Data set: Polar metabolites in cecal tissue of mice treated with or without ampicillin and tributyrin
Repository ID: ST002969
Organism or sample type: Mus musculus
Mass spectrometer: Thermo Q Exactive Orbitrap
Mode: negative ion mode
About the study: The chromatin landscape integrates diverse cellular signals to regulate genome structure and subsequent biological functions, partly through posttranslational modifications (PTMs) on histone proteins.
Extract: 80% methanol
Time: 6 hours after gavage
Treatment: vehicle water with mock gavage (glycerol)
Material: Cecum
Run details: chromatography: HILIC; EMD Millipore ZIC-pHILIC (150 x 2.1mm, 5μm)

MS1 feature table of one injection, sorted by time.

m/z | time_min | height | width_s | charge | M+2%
609.364 | 5.86 | 5.1e4 | 23 | - | -
452.967 | 5.86 | 5.0e4 | 9 | - | -
112.017 | 5.89 | 1.3e5 | 9 | - | -
309.127 | 5.89 | 9.9e4 | 20 | - | -
410.289 | 5.89 | 8.7e4 | 33 | - | -
391.249 | 5.89 | 8.7e4 | 32 | - | -
172.098 | 5.89 | 8.5e4 | 20 | - | -
130.023 | 5.89 | 7.6e4 | 25 | - | -
467.265 | 5.89 | 7.9e4 | 100 | - | -
735.050 | 5.89 | 7.6e4 | 14 | - | -
671.465 | 5.89 | 6.3e4 | 22 | - | -
733.053 | 5.89 | 5.6e4 | 13 | - | -
495.273 | 5.89 | 5.3e4 | 11 | - | -
124.991 | 5.92 | 4.2e5 | 23 | - | -
303.124 | 5.92 | 1.1e5 | 16 | - | -
233.012 | 5.92 | 9.4e4 | 22 | - | -
184.098 | 5.92 | 5.4e4 | 20 | - | -
537.289 | 5.92 | 3.4e5 | 87 | - | -
799.537 | 5.92 | 7.6e4 | 36 | - | -
518.320 | 5.92 | 5.1e4 | 9 | - | -
800.333 | 5.92 | 5.0e4 | 16 | - | -
159.068 | 5.95 | 2.4e5 | 31 | - | -
183.067 | 5.95 | 7.9e4 | 9 | - | -
185.083 | 5.95 | 7.4e4 | 25 | - | -
94.030 | 5.95 | 5.2e4 | 14 | - | -
188.093 | 5.95 | 5.1e4 | 36 | - | -
201.077 | 5.95 | 4.8e4 | 27 | - | -
552.294 | 5.95 | 1.3e5 | 14 | - | -
604.043 | 5.95 | 1.2e5 | 42 | - | -
725.372 | 5.95 | 1.0e5 | 9 | - | -
519.332 | 5.95 | 7.5e4 | 30 | - | -
580.325 | 5.95 | 6.9e4 | 14 | - | -
800.542 | 5.95 | 6.5e4 | 36 | - | -
747.566 | 5.95 | 6.1e4 | 13 | - | -
383.081 | 5.98 | 5.6e5 | 18 | - | -
112.986 | 5.98 | 2.8e5 | 52 | - | -
216.070 | 5.98 | 2.5e5 | 30 | - | -
365.233 | 5.98 | 1.4e5 | 20 | - | -
276.138 | 5.98 | 9.5e4 | 20 | - | -
421.259 | 5.98 | 5.6e4 | 16 | - | -
544.294 | 5.98 | 9.6e4 | 16 | - | -
502.326 | 5.98 | 7.5e4 | 20 | - | -
773.524 | 5.98 | 5.8e4 | 14 | - | -
477.285 | 5.98 | 5.8e4 | 22 | - | -
548.262 | 5.98 | 5.2e4 | 16 | - | -
112.017 | 6.01 | 3.8e5 | 14 | - | -
324.132 | 6.01 | 3.0e5 | 18 | 2 | -
116.929 | 6.01 | 1.9e5 | 105 | - | -
114.936 | 6.01 | 1.2e5 | 13 | - | -
283.648 | 6.01 | 1.0e5 | 22 | - | -
271.119 | 6.01 | 7.3e4 | 20 | - | -
126.936 | 6.01 | 6.9e4 | 20 | - | -
519.308 | 6.01 | 5.6e5 | 14 | 1 | 9
600.049 | 6.01 | 2.8e5 | 14 | 1 | 100
547.295 | 6.01 | 1.4e5 | 32 | 1 | -
510.288 | 6.01 | 7.5e4 | 22 | - | -
572.218 | 6.01 | 5.0e4 | 9 | - | -
204.033 | 6.04 | 3.1e5 | 20 | - | -
316.618 | 6.04 | 1.5e5 | 20 | - | -
268.141 | 6.04 | 1.4e5 | 40 | - | -
384.084 | 6.04 | 1.2e5 | 16 | - | -
257.176 | 6.04 | 5.6e4 | 11 | - | -
337.039 | 6.07 | 1.9e5 | 27 | - | -
282.120 | 6.07 | 1.6e5 | 20 | - | -
179.002 | 6.07 | 9.7e4 | 23 | - | -
133.992 | 6.07 | 8.9e4 | 20 | - | -
379.212 | 6.07 | 7.7e4 | 12 | - | -
111.059 | 6.07 | 7.3e4 | 7 | - | -
579.322 | 6.07 | 1.4e5 | 27 | - | -
316.117 | 6.10 | 4.3e5 | 20 | - | -
111.009 | 6.10 | 4.0e5 | 43 | - | -
198.041 | 6.10 | 2.8e5 | 18 | - | -
126.002 | 6.10 | 2.7e5 | 20 | - | -
242.013 | 6.10 | 1.7e5 | 18 | - | -
158.082 | 6.10 | 1.3e5 | 30 | - | -
208.986 | 6.10 | 1.2e5 | 22 | - | -
327.218 | 6.10 | 9.8e4 | 18 | - | -
157.123 | 6.10 | 7.9e4 | 128 | - | -
68.996 | 6.10 | 6.8e4 | 40 | - | -
323.608 | 6.10 | 6.6e4 | 7 | - | -
329.103 | 6.10 | 6.2e4 | 12 | - | -
495.333 | 6.10 | 5.0e5 | 18 | 1 | -
553.307 | 6.10 | 3.1e5 | 16 | 1 | -
527.269 | 6.10 | 2.3e5 | 25 | - | -
565.249 | 6.10 | 2.1e5 | 30 | 1 | -
504.304 | 6.10 | 6.6e4 | 27 | - | -
87.071 | 6.13 | 1.9e5 | 18 | - | -
61.008 | 6.13 | 1.1e5 | 14 | - | -
86.940 | 6.13 | 5.5e4 | 9 | - | -
87.150 | 6.13 | 5.4e4 | 9 | - | -
131.021 | 6.13 | 4.9e4 | 14 | - | -
615.315 | 6.13 | 1.2e5 | 12 | - | -
543.333 | 6.13 | 8.0e4 | 16 | - | -
524.263 | 6.13 | 6.9e4 | 12 | - | -
540.294 | 6.13 | 6.0e4 | 18 | - | -
73.013 | 6.16 | 5.0e5 | 25 | - | -
112.052 | 6.16 | 3.9e5 | 36 | - | -
128.018 | 6.16 | 2.9e5 | 16 | - | -
227.067 | 6.16 | 2.5e5 | 16 | - | -
323.106 | 6.16 | 1.6e5 | 20 | - | -
142.026 | 6.16 | 9.5e4 | 12 | - | -
251.129 | 6.16 | 7.5e4 | 21 | - | -
125.024 | 6.16 | 6.3e4 | 25 | - | -
282.622 | 6.16 | 6.1e4 | 12 | - | -
581.335 | 6.16 | 2.6e5 | 30 | 1 | -
500.268 | 6.16 | 2.3e5 | 18 | - | -
666.459 | 6.16 | 1.5e5 | 14 | 1 | -
737.391 | 6.16 | 9.2e4 | 16 | - | -
592.024 | 6.16 | 8.0e4 | 23 | - | -
644.323 | 6.16 | 6.6e4 | 25 | - | -
539.268 | 6.16 | 6.2e4 | 14 | - | -
671.466 | 6.16 | 5.2e4 | 25 | - | -
275.131 | 6.19 | 4.7e5 | 56 | 2 | -
117.056 | 6.19 | 3.9e5 | 63 | - | -
135.971 | 6.19 | 1.5e5 | 72 | - | -
229.039 | 6.19 | 1.1e5 | 20 | - | -
83.991 | 6.19 | 1.0e5 | 20 | - | -
238.128 | 6.19 | 8.6e4 | 47 | - | -
295.156 | 6.19 | 5.8e4 | 7 | - | -
249.088 | 6.19 | 4.9e4 | 11 | - | -
583.256 | 6.19 | 1.0e5 | 23 | - | -
578.327 | 6.19 | 5.1e4 | 12 | - | -
215.050 | 6.22 | 2.2e5 | 41 | - | -
129.056 | 6.22 | 1.4e5 | 92 | - | -
297.127 | 6.22 | 1.2e5 | 20 | 2 | -
425.291 | 6.22 | 9.1e4 | 38 | - | -
185.046 | 6.22 | 5.5e4 | 18 | - | -
567.319 | 6.22 | 7.7e4 | 18 | - | -
595.260 | 6.22 | 7.2e4 | 11 | - | -
582.359 | 6.22 | 6.2e4 | 18 | - | -
529.265 | 6.22 | 5.7e4 | 55 | - | -
273.072 | 6.25 | 9.6e4 | 12 | - | -
635.356 | 6.25 | 2.5e5 | 18 | 1 | -
630.307 | 6.25 | 1.2e5 | 25 | - | -
587.287 | 6.25 | 8.1e4 | 43 | - | -
590.028 | 6.25 | 7.4e4 | 25 | - | -
440.274 | 6.25 | 5.8e4 | 47 | - | -
525.253 | 6.25 | 5.3e4 | 13 | - | -
61.008 | 6.28 | 1.1e5 | 11 | - | -
220.065 | 6.28 | 7.5e4 | 18 | - | -
194.906 | 6.28 | 5.8e4 | 30 | - | -
237.091 | 6.28 | 5.5e4 | 23 | - | -
85.066 | 6.28 | 5.4e4 | 20 | - | -
475.268 | 6.28 | 1.7e5 | 59 | - | -
528.263 | 6.28 | 1.2e5 | 57 | - | -
447.206 | 6.28 | 1.2e5 | 20 | - | -
508.209 | 6.28 | 5.5e4 | 11 | - | -
108.040 | 6.31 | 5.4e4 | 9 | - | -
189.078 | 6.31 | 5.4e4 | 7 | - | -
113.036 | 6.31 | 5.0e4 | 16 | - | -
439.270 | 6.31 | 2.0e5 | 10 | - | -
450.287 | 6.31 | 9.4e4 | 39 | - | -
581.242 | 6.31 | 5.6e4 | 27 | - | -
145.052 | 6.34 | 5.5e5 | 7 | - | -
92.026 | 6.34 | 4.2e5 | 9 | - | -
107.045 | 6.34 | 4.2e5 | 9 | - | -
121.052 | 6.34 | 2.8e5 | 9 | - | -
133.052 | 6.34 | 2.5e5 | 7 | - | -
131.036 | 6.34 | 2.4e5 | 7 | - | -
118.041 | 6.34 | 2.3e5 | 7 | - | -
136.052 | 6.34 | 2.1e5 | 11 | - | -
159.068 | 6.34 | 2.0e5 | 7 | - | -
122.036 | 6.34 | 1.9e5 | 7 | - | -
192.067 | 6.34 | 1.9e5 | 18 | - | -
147.068 | 6.34 | 1.8e5 | 7 | - | -
105.046 | 6.34 | 1.6e5 | 9 | - | -
163.063 | 6.34 | 1.5e5 | 7 | - | -
186.078 | 6.34 | 1.4e5 | 9 | - | -
175.062 | 6.34 | 1.4e5 | 14 | - | -
233.012 | 6.34 | 1.4e5 | 20 | - | -
108.057 | 6.34 | 1.3e5 | 9 | - | -
150.067 | 6.34 | 1.3e5 | 11 | - | -
173.083 | 6.34 | 1.2e5 | 7 | - | -
138.067 | 6.34 | 1.2e5 | 80 | - | -
144.057 | 6.34 | 1.1e5 | 7 | - | -
198.078 | 6.34 | 1.0e5 | 7 | - | -
74.025 | 6.34 | 9.6e4 | 298 | - | -
134.072 | 6.34 | 9.5e4 | 11 | - | -
149.047 | 6.34 | 9.2e4 | 12 | - | -
93.010 | 6.34 | 9.1e4 | 23 | - | -
177.078 | 6.34 | 8.2e4 | 7 | - | -
84.029 | 6.34 | 7.7e4 | 16 | - | -
107.038 | 6.34 | 7.5e4 | 9 | - | -
97.041 | 6.34 | 7.3e4 | 32 | - | -
191.058 | 6.34 | 7.0e4 | 23 | - | -
98.036 | 6.34 | 6.8e4 | 20 | - | -
135.068 | 6.34 | 6.5e4 | 9 | - | -
120.020 | 6.34 | 6.3e4 | 7 | - | -
146.036 | 6.34 | 5.4e4 | 5 | - | -
324.634 | 6.34 | 5.2e4 | 11 | - | -
213.089 | 6.34 | 5.1e4 | 7 | - | -
123.020 | 6.34 | 5.1e4 | 20 | - | -
127.051 | 6.34 | 5.0e4 | 45 | - | -
152.046 | 6.34 | 4.8e4 | 9 | - | -
133.041 | 6.34 | 4.7e4 | 5 | - | -
838.554 | 6.34 | 2.2e5 | 37 | 1 | -
853.524 | 6.34 | 1.7e5 | 37 | - | -
533.276 | 6.34 | 7.3e4 | 66 | 1 | -
789.516 | 6.34 | 5.8e4 | 20 | - | -
194.013 | 6.37 | 5.0e5 | 29 | 1 | -
